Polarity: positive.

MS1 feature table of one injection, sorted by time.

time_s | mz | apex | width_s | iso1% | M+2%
367 | 81.520 | 2.2e4 | 178 | - | -
367 | 185.115 | 6.8e3 | 16 | - | -
367 | 236.999 | 4.4e3 | 3 | - | -
368 | 369.351 | 1.7e4 | 81 | 30 | -
368 | 125.083 | 4.3e3 | 23 | - | -
368 | 273.646 | 7.3e3 | 3 | 27 | -
368 | 272.933 | 7.1e3 | 4 | - | -
368 | 528.308 | 6.5e3 | 3 | 28 | -
368 | 530.320 | 3.1e3 | 3 | - | -
368 | 298.347 | 3.0e3 | 3 | - | -
369 | 286.307 | 3.5e3 | 4 | - | -
369 | 449.199 | 3.4e3 | 4 | - | -
369 | 313.273 | 2.1e4 | 3 | 20 | -
369 | 246.623 | 6.7e3 | 3 | 24 | -
369 | 476.276 | 4.7e3 | 3 | 34 | -
369 | 492.243 | 3.7e3 | 3 | - | -
369 | 317.179 | 2.8e3 | 4 | - | -
369 | 570.353 | 1.0e4 | 3 | 32 | -
369 | 335.192 | 3.5e3 | 3 | - | -
369 | 319.224 | 3.5e3 | 3 | - | -
370 | 546.354 | 5.6e3 | 3 | 34 | -
370 | 462.296 | 1.8e4 | 3 | 20 | -
370 | 564.314 | 3.7e3 | 3 | 41 | -
370 | 295.195 | 3.1e3 | 3 | - | -
370 | 184.073 | 1.6e4 | 2 | - | -
370 | 309.624 | 1.3e4 | 3 | 34 | -
370 | 240.099 | 8.2e3 | 2 | - | -
370 | 478.327 | 8.1e3 | 3 | - | -
370 | 597.279 | 7.8e3 | 3 | 32 | -
370 | 336.220 | 5.8e3 | 3 | - | -
370 | 534.296 | 5.0e3 | 3 | 30 | -
370 | 603.296 | 4.1e3 | 3 | - | -
370 | 318.626 | 2.9e3 | 4 | - | -
371 | 301.635 | 4.7e3 | 3 | 47 | -
371 | 459.246 | 3.2e3 | 3 | - | -
371 | 457.275 | 3.9e3 | 3 | - | -
371 | 400.273 | 3.3e3 | 30 | - | -
371 | 474.360 | 6.0e3 | 2 | 27 | -
372 | 82.014 | 5.4e3 | 51 | - | -
372 | 229.142 | 4.2e3 | 2 | - | -
372 | 787.605 | 3.2e3 | 2 | - | -
372 | 126.990 | 3.9e3 | 7 | - | -
373 | 259.631 | 8.2e3 | 6 | 33 | -
373 | 475.211 | 6.3e3 | 3 | 24 | -
373 | 502.290 | 6.0e3 | 6 | 28 | -
373 | 282.903 | 3.2e3 | 3 | - | -
373 | 184.003 | 1.0e4 | 5 | - | -
373 | 332.331 | 6.3e3 | 3 | 24 | -
373 | 282.907 | 3.6e3 | 5 | - | -
373 | 272.933 | 6.5e3 | 8 | - | -
373 | 125.085 | 4.3e3 | 7 | - | -
373 | 413.269 | 3.3e3 | 5 | - | -
374 | 301.076 | 4.6e3 | 11 | 21 | -
374 | 337.271 | 3.2e3 | 3 | - | -
374 | 398.326 | 7.9e3 | 4 | 28 | -
374 | 239.966 | 7.0e3 | 6 | - | -
374 | 413.273 | 3.5e3 | 7 | - | -
374 | 504.307 | 1.3e4 | 3 | 26 | -
374 | 285.221 | 4.9e3 | 3 | - | -
374 | 359.189 | 4.9e3 | 2 | 25 | -
375 | 796.538 | 1.4e4 | 3 | 37 | 11
375 | 231.907 | 4.8e3 | 5 | - | -
375 | 327.231 | 4.6e3 | 3 | - | -
375 | 217.104 | 3.8e3 | 7 | - | -
375 | 801.495 | 3.0e3 | 3 | 44 | -
375 | 292.653 | 1.7e4 | 3 | 33 | -
375 | 400.267 | 2.8e3 | 8 | - | -
376 | 757.470 | 1.3e4 | 3 | - | -
376 | 282.903 | 2.9e3 | 2 | - | -
376 | 165.105 | 4.8e3 | 3 | - | -
376 | 329.209 | 8.6e3 | 3 | 18 | -
376 | 316.232 | 8.3e3 | 4 | - | -
376 | 568.337 | 7.7e3 | 3 | 31 | -
376 | 691.462 | 4.8e3 | 4 | - | -
376 | 401.287 | 4.7e3 | 3 | - | -
376 | 265.596 | 4.0e3 | 2 | - | -
376 | 331.179 | 3.6e3 | 3 | - | -
376 | 736.514 | 3.2e3 | 3 | 44 | -
376 | 548.297 | 3.1e3 | 3 | - | -
377 | 151.096 | 1.0e4 | 3 | 14 | -
377 | 375.204 | 7.4e3 | 3 | 20 | -
377 | 538.241 | 6.7e3 | 3 | - | -
377 | 288.600 | 4.3e3 | 3 | - | -
377 | 555.240 | 4.0e3 | 2 | - | -
377 | 510.215 | 3.7e3 | 2 | - | -
377 | 736.520 | 3.0e3 | 3 | 45 | -
377 | 352.305 | 2.9e3 | 3 | - | -
377 | 229.139 | 2.9e3 | 4 | - | -
377 | 255.628 | 1.0e4 | 3 | - | -
377 | 380.337 | 8.7e3 | 3 | 26 | -
377 | 365.135 | 7.6e3 | 3 | 22 | -
377 | 473.265 | 6.5e3 | 2 | 53 | -
377 | 282.281 | 5.4e3 | 3 | - | -
377 | 433.229 | 4.4e3 | 3 | - | -
377 | 784.580 | 4.2e3 | 21 | - | -
377 | 780.548 | 3.2e3 | 7 | - | -
377 | 105.110 | 5.7e3 | 7 | - | -
377 | 472.214 | 4.3e3 | 3 | - | -
377 | 692.488 | 4.2e3 | 4 | 29 | -
377 | 412.776 | 3.4e3 | 32 | - | -
377 | 729.415 | 3.3e3 | 4 | - | -
377 | 783.568 | 3.0e3 | 5 | - | -
377 | 431.189 | 3.0e3 | 3 | - | -
378 | 450.357 | 1.7e4 | 3 | 32 | -
378 | 513.261 | 9.6e3 | 2 | 46 | -
378 | 505.275 | 8.0e3 | 2 | 38 | -
378 | 495.291 | 6.6e3 | 3 | - | -
378 | 647.436 | 1.0e4 | 3 | - | -
378 | 987.569 | 9.9e3 | 2 | 41 | -
378 | 486.301 | 7.5e3 | 2 | 58 | -
378 | 618.246 | 5.8e3 | 4 | - | -
378 | 685.391 | 5.4e3 | 3 | 31 | -
378 | 604.301 | 5.3e3 | 4 | 60 | -
378 | 317.610 | 3.9e3 | 4 | - | -
378 | 664.725 | 3.7e3 | 2 | - | -
378 | 366.337 | 3.7e3 | 3 | - | -
378 | 259.658 | 1.5e4 | 3 | - | -
378 | 277.669 | 7.7e3 | 4 | 37 | -
378 | 343.194 | 4.1e3 | 2 | - | -
378 | 326.108 | 3.3e3 | 2 | - | -
379 | 267.943 | 1.9e4 | 3 | - | -
379 | 301.634 | 1.8e4 | 4 | 44 | -
379 | 765.981 | 1.8e4 | 2 | 97 | -
379 | 518.732 | 1.8e4 | 3 | - | -
379 | 599.439 | 1.6e4 | 2 | - | -
379 | 524.299 | 1.5e4 | 3 | 34 | -
379 | 498.091 | 1.3e4 | 2 | - | -
379 | 258.643 | 9.7e3 | 3 | - | -
379 | 797.477 | 9.4e3 | 3 | 90 | -
379 | 502.008 | 8.2e3 | 2 | 112 | -
379 | 602.273 | 8.1e3 | 4 | - | -
379 | 805.463 | 7.7e3 | 2 | 80 | -
379 | 515.546 | 7.6e3 | 2 | - | -
379 | 342.337 | 5.3e3 | 3 | - | -
379 | 566.297 | 5.2e3 | 3 | - | -
379 | 557.289 | 4.8e3 | 3 | - | -
379 | 148.533 | 4.2e3 | 3 | - | -
379 | 503.349 | 4.0e3 | 3 | - | -
379 | 275.634 | 3.9e3 | 3 | - | -
379 | 296.620 | 3.9e3 | 4 | - | -
379 | 485.776 | 3.4e3 | 2 | - | -
379 | 521.639 | 3.3e3 | 2 | 53 | -
379 | 270.144 | 3.2e3 | 3 | - | -
379 | 564.315 | 1.8e4 | 3 | 31 | -
379 | 269.647 | 1.5e4 | 3 | - | -
379 | 289.177 | 1.3e4 | 4 | 45 | -
379 | 557.797 | 1.2e4 | 3 | 48 | -
379 | 177.957 | 1.2e4 | 4 | - | -
379 | 603.410 | 1.1e4 | 4 | - | -
379 | 374.189 | 1.0e4 | 3 | 36 | -
379 | 565.785 | 9.3e3 | 3 | 17 | -
379 | 318.616 | 9.1e3 | 4 | 37 | -
379 | 586.305 | 8.0e3 | 4 | - | -
379 | 534.793 | 7.7e3 | 3 | 29 | -
379 | 351.202 | 6.8e3 | 3 | 73 | -
379 | 525.298 | 6.5e3 | 3 | 41 | -
379 | 755.486 | 6.4e3 | 2 | - | -
379 | 297.146 | 6.4e3 | 3 | 32 | -
379 | 641.363 | 6.0e3 | 4 | 36 | -
379 | 482.735 | 5.4e3 | 3 | 56 | -
379 | 665.257 | 5.2e3 | 4 | - | -
379 | 543.273 | 4.4e3 | 3 | 63 | -
379 | 755.997 | 4.3e3 | 2 | - | -
379 | 268.318 | 4.3e3 | 2 | - | -
379 | 291.617 | 4.2e3 | 3 | - | -
379 | 140.543 | 4.2e3 | 3 | - | -
379 | 664.248 | 4.1e3 | 4 | - | -
379 | 522.794 | 4.1e3 | 3 | 37 | -
379 | 159.947 | 4.1e3 | 4 | - | -
379 | 136.931 | 3.4e3 | 4 | - | -
379 | 681.228 | 3.2e3 | 3 | - | -
379 | 298.142 | 3.1e3 | 2 | - | -
379 | 296.055 | 3.1e3 | 3 | - | -
379 | 564.768 | 2.9e3 | 3 | - | -
379 | 540.301 | 2.9e3 | 3 | - | -
379 | 318.118 | 1.0e4 | 4 | 34 | 14
379 | 318.622 | 8.9e3 | 3 | - | -
379 | 475.215 | 8.5e3 | 4 | - | -
379 | 620.690 | 7.4e3 | 3 | - | -
379 | 240.099 | 5.9e3 | 5 | - | -
379 | 595.260 | 5.4e3 | 3 | 36 | -
379 | 336.219 | 4.4e3 | 2 | - | -
379 | 304.610 | 3.7e3 | 4 | - | -
379 | 319.608 | 3.1e3 | 4 | 45 | -
379 | 327.117 | 3.0e3 | 4 | - | -
380 | 619.264 | 5.6e3 | 4 | 33 | -
380 | 321.182 | 4.9e3 | 3 | 39 | -
380 | 528.319 | 1.3e4 | 3 | 43 | -
380 | 559.384 | 1.6e4 | 3 | - | -
380 | 576.655 | 1.4e4 | 2 | - | -
380 | 604.433 | 8.9e3 | 2 | - | -
380 | 424.343 | 7.0e3 | 3 | 26 | -
381 | 365.134 | 1.1e4 | 5 | 23 | -
381 | 606.307 | 8.5e3 | 3 | 34 | -
381 | 435.307 | 6.1e3 | 4 | 56 | -
381 | 522.591 | 4.3e3 | 2 | - | -
381 | 570.355 | 3.7e3 | 2 | - | -
381 | 306.127 | 3.0e3 | 6 | - | -
381 | 560.413 | 1.4e4 | 3 | 28 | -
381 | 532.623 | 1.3e4 | 2 | - | -
381 | 553.315 | 9.4e3 | 3 | 29 | -
381 | 272.666 | 5.4e3 | 2 | 49 | -
381 | 322.632 | 5.0e3 | 3 | - | -
381 | 553.310 | 8.0e3 | 2 | 34 | -
381 | 299.167 | 6.2e3 | 5 | - | -
381 | 555.293 | 4.7e3 | 6 | 29 | -
381 | 233.190 | 3.0e3 | 3 | - | -
381 | 623.299 | 2.8e3 | 3 | - | -
382 | 437.207 | 8.1e3 | 3 | - | -
382 | 255.144 | 4.9e3 | 3 | 36 | -
382 | 231.910 | 4.2e3 | 4 | - | -
382 | 343.286 | 3.3e3 | 3 | - | -
382 | 516.386 | 1.7e4 | 3 | 29 | -
382 | 509.288 | 7.2e3 | 4 | 29 | -
382 | 488.583 | 6.9e3 | 3 | - | -
382 | 465.259 | 6.8e3 | 3 | 21 | -
382 | 315.180 | 5.3e3 | 4 | - | -
382 | 337.105 | 3.9e3 | 7 | - | -
382 | 227.127 | 3.5e3 | 5 | - | -
382 | 233.130 | 3.1e3 | 3 | - | -
382 | 611.250 | 3.0e3 | 7 | - | -
383 | 428.335 | 2.2e4 | 5 | 25 | -
383 | 271.154 | 1.1e4 | 4 | 14 | -
383 | 384.306 | 1.0e4 | 5 | 24 | -
383 | 229.139 | 3.8e3 | 9 | - | -
383 | 449.503 | 3.6e3 | 2 | - | -
383 | 121.065 | 2.9e3 | 4 | - | -
383 | 184.003 | 9.6e3 | 5 | - | -
383 | 337.273 | 8.6e3 | 6 | - | -
383 | 356.279 | 5.7e3 | 4 | - | -
383 | 547.233 | 5.6e3 | 5 | 25 | -
383 | 377.210 | 4.2e3 | 4 | 20 | -
383 | 317.208 | 2.0e4 | 3 | 18 | -
383 | 547.239 | 6.7e3 | 2 | - | -
383 | 413.275 | 2.9e3 | 8 | - | -
384 | 473.266 | 8.6e3 | 4 | 24 | -
384 | 531.266 | 5.7e3 | 4 | 27 | -
384 | 231.907 | 4.4e3 | 5 | - | -
384 | 463.265 | 3.8e3 | 3 | - | -
384 | 412.781 | 3.6e3 | 3 | - | -
384 | 303.232 | 6.8e3 | 3 | 22 | -
384 | 413.270 | 3.4e3 | 3 | - | -
384 | 398.764 | 3.2e3 | 7 | - | -
385 | 272.936 | 5.3e3 | 2 | - | -
385 | 217.104 | 3.8e3 | 8 | - | -
386 | 316.230 | 1.2e4 | 3 | - | -
386 | 305.247 | 3.3e3 | 3 | - | -
386 | 470.384 | 9.3e3 | 3 | - | -
386 | 278.604 | 8.7e3 | 4 | - | -
386 | 301.610 | 6.9e3 | 4 | 31 | -
386 | 581.255 | 4.8e3 | 2 | - | -
386 | 287.609 | 3.5e3 | 3 | - | -
386 | 477.216 | 3.2e3 | 2 | - | -
386 | 587.160 | 3.1e3 | 3 | - | -
386 | 261.130 | 2.9e3 | 5 | - | -
386 | 251.642 | 1.4e4 | 3 | 22 | -
386 | 498.230 | 1.2e4 | 4 | - | -
386 | 459.243 | 1.0e4 | 4 | - | -
386 | 725.555 | 8.1e3 | 7 | 42 | -
386 | 278.607 | 7.6e3 | 2 | - | -
386 | 536.229 | 6.6e3 | 3 | 32 | 45
386 | 448.339 | 6.6e3 | 3 | - | -
386 | 268.633 | 5.4e3 | 3 | - | -
386 | 480.817 | 4.8e3 | 2 | - | -
386 | 780.554 | 4.5e3 | 5 | - | -
386 | 581.247 | 4.1e3 | 3 | - | -
386 | 586.238 | 3.6e3 | 3 | - | -
387 | 480.705 | 2.0e4 | 2 | - | -
387 | 372.347 | 1.4e4 | 3 | 24 | -
387 | 457.204 | 1.1e4 | 3 | - | -
387 | 308.295 | 8.3e3 | 3 | 21 | -
387 | 780.546 | 5.1e3 | 7 | - | -
387 | 252.643 | 3.1e3 | 4 | - | -
387 | 422.303 | 7.8e3 | 3 | 25 | -
387 | 997.554 | 7.3e3 | 2 | - | -
387 | 531.291 | 4.5e3 | 2 | 42 | -
387 | 539.780 | 4.0e3 | 3 | - | -
387 | 419.250 | 3.5e3 | 5 | - | -
387 | 239.636 | 1.5e4 | 4 | - | -
387 | 435.224 | 7.3e3 | 4 | - | -
387 | 512.317 | 5.8e3 | 3 | 79 | -
387 | 508.756 | 3.5e3 | 3 | - | -
388 | 426.570 | 2.2e4 | 3 | - | -
388 | 478.275 | 2.1e4 | 2 | 43 | -
388 | 435.216 | 7.4e3 | 2 | - | -
388 | 955.545 | 7.0e3 | 3 | 39 | 27
388 | 323.633 | 2.8e3 | 2 | - | -
388 | 289.658 | 1.6e4 | 5 | 35 | -
388 | 528.362 | 9.0e3 | 3 | 21 | -
388 | 273.667 | 7.7e3 | 3 | - | -
388 | 177.957 | 7.0e3 | 6 | - | -
388 | 497.249 | 6.6e3 | 3 | 55 | -
388 | 331.622 | 5.3e3 | 4 | 32 | -
388 | 271.650 | 4.4e3 | 4 | - | -
388 | 801.998 | 3.8e3 | 2 | - | -
388 | 321.209 | 3.4e3 | 7 | - | -
388 | 524.007 | 1.7e4 | 3 | - | -
388 | 456.220 | 1.3e4 | 4 | - | -
388 | 491.313 | 9.9e3 | 3 | 58 | -
388 | 997.590 | 9.8e3 | 2 | 52 | 22
388 | 477.247 | 9.7e3 | 4 | - | -
388 | 590.329 | 8.1e3 | 4 | 42 | 23
388 | 544.758 | 7.0e3 | 3 | - | -
388 | 518.773 | 5.8e3 | 3 | - | -
388 | 533.841 | 5.4e3 | 3 | - | -
388 | 373.872 | 5.1e3 | 3 | 70 | -
388 | 612.318 | 4.5e3 | 4 | - | -
388 | 288.642 | 3.8e3 | 3 | - | -
388 | 280.959 | 3.5e3 | 2 | - | -
388 | 583.817 | 3.2e3 | 2 | 62 | -
388 | 439.802 | 3.1e3 | 2 | - | -
389 | 322.630 | 2.2e4 | 4 | 33 | -
389 | 266.284 | 2.1e4 | 3 | 20 | -
389 | 623.298 | 1.6e4 | 4 | 25 | -
389 | 457.272 | 1.6e4 | 2 | 51 | -
389 | 438.790 | 1.1e4 | 2 | - | -
389 | 184.073 | 1.1e4 | 3 | - | -
389 | 314.642 | 9.2e3 | 5 | 43 | -
389 | 420.288 | 8.0e3 | 3 | - | -
389 | 417.234 | 7.9e3 | 3 | 23 | -
389 | 282.652 | 7.4e3 | 4 | - | -
389 | 552.320 | 6.7e3 | 3 | 61 | -
389 | 331.125 | 6.1e3 | 4 | - | -
389 | 510.288 | 5.9e3 | 2 | 60 | -
389 | 240.099 | 5.2e3 | 3 | - | -
389 | 645.280 | 4.8e3 | 4 | 47 | -
389 | 251.149 | 4.6e3 | 3 | - | -
389 | 508.286 | 4.5e3 | 3 | - | -
389 | 364.262 | 4.5e3 | 4 | - | -
389 | 628.290 | 4.5e3 | 4 | - | -
389 | 282.164 | 4.2e3 | 4 | - | -
389 | 550.313 | 4.0e3 | 3 | 42 | -
389 | 477.776 | 3.7e3 | 3 | - | -
389 | 770.959 | 3.0e3 | 2 | 80 | -
389 | 476.752 | 3.0e3 | 2 | - | -
389 | 578.277 | 2.9e3 | 3 | - | -
389 | 456.216 | 1.3e4 | 3 | - | -
389 | 257.601 | 7.5e3 | 4 | - | -
389 | 644.262 | 5.9e3 | 4 | - | -
389 | 290.640 | 5.3e3 | 4 | - | -
389 | 913.530 | 4.7e3 | 3 | 39 | -
389 | 451.211 | 4.2e3 | 4 | - | -
389 | 474.228 | 8.9e3 | 4 | - | -
389 | 506.279 | 8.7e3 | 5 | 46 | -
389 | 539.238 | 5.7e3 | 3 | - | -
389 | 566.313 | 4.1e3 | 3 | - | -
390 | 530.323 | 6.5e3 | 3 | 32 | -
390 | 564.294 | 3.8e3 | 4 | - | -
391 | 198.940 | 1.3e4 | 1 | - | -
391 | 101.950 | 1.2e4 | 1 | - | -
391 | 231.910 | 1.1e4 | 2 | - | -
391 | 151.034 | 8.3e3 | 10 | - | -
391 | 280.098 | 7.1e3 | 2 | - | -
391 | 319.197 | 6.2e3 | 1 | - | -
391 | 100.111 | 4.9e3 | 1 | - | -
391 | 77.036 | 3.3e3 | 1 | - | -
391 | 216.950 | 3.2e3 | 1 | - | -
391 | 594.352 | 5.5e3 | 3 | - | -
391 | 562.244 | 5.5e3 | 5 | 29 | -
391 | 272.936 | 4.4e3 | 3 | - | -
391 | 548.371 | 9.1e3 | 3 | 30 | -
391 | 468.307 | 3.9e3 | 5 | - | -
391 | 480.533 | 3.5e3 | 2 | - | -
392 | 518.255 | 1.2e4 | 3 | 26 | -
392 | 300.991 | 9.8e3 | 4 | 18 | 15
392 | 363.319 | 7.0e3 | 3 | - | -
392 | 305.662 | 6.1e3 | 3 | 39 | -
392 | 516.383 | 3.1e3 | 13 | - | -
392 | 457.205 | 3.0e3 | 4 | - | -
392 | 502.291 | 1.7e4 | 3 | 24 | -
392 | 510.355 | 1.6e4 | 6 | 23 | -
393 | 406.273 | 1.4e4 | 4 | 20 | -
393 | 301.141 | 7.2e3 | 5 | 21 | -
393 | 217.104 | 4.2e3 | 3 | - | -
393 | 274.656 | 3.7e3 | 4 | - | -
393 | 398.362 | 8.4e3 | 3 | 28 | -
393 | 427.304 | 5.2e3 | 27 | - | -
393 | 273.166 | 3.0e3 | 2 | - | -
393 | 399.176 | 9.4e3 | 3 | - | -
393 | 508.301 | 8.0e3 | 4 | 32 | -
393 | 239.966 | 4.8e3 | 7 | - | -
393 | 367.283 | 4.5e3 | 4 | 23 | -
393 | 125.088 | 5.0e3 | 4 | - | -
393 | 371.098 | 5.0e3 | 3 | 35 | 24
393 | 400.273 | 4.2e3 | 3 | - | -
393 | 730.536 | 4.1e3 | 19 | - | -
394 | 342.334 | 1.0e4 | 3 | - | -
394 | 229.142 | 3.8e3 | 3 | - | -
394 | 355.071 | 3.8e3 | 3 | - | -
394 | 184.002 | 7.7e3 | 23 | - | -
394 | 621.297 | 3.1e3 | 7 | 34 | -
394 | 218.151 | 3.1e3 | 3 | - | -
394 | 452.373 | 1.4e4 | 3 | 25 | 6
394 | 343.288 | 5.3e3 | 17 | - | -
394 | 637.266 | 3.5e3 | 7 | - | -
395 | 319.135 | 2.8e3 | 6 | - | -
396 | 218.151 | 3.4e3 | 10 | - | -
396 | 461.236 | 3.9e3 | 3 | - | -
396 | 165.046 | 3.5e3 | 23 | - | -
396 | 824.532 | 3.3e3 | 4 | 45 | -
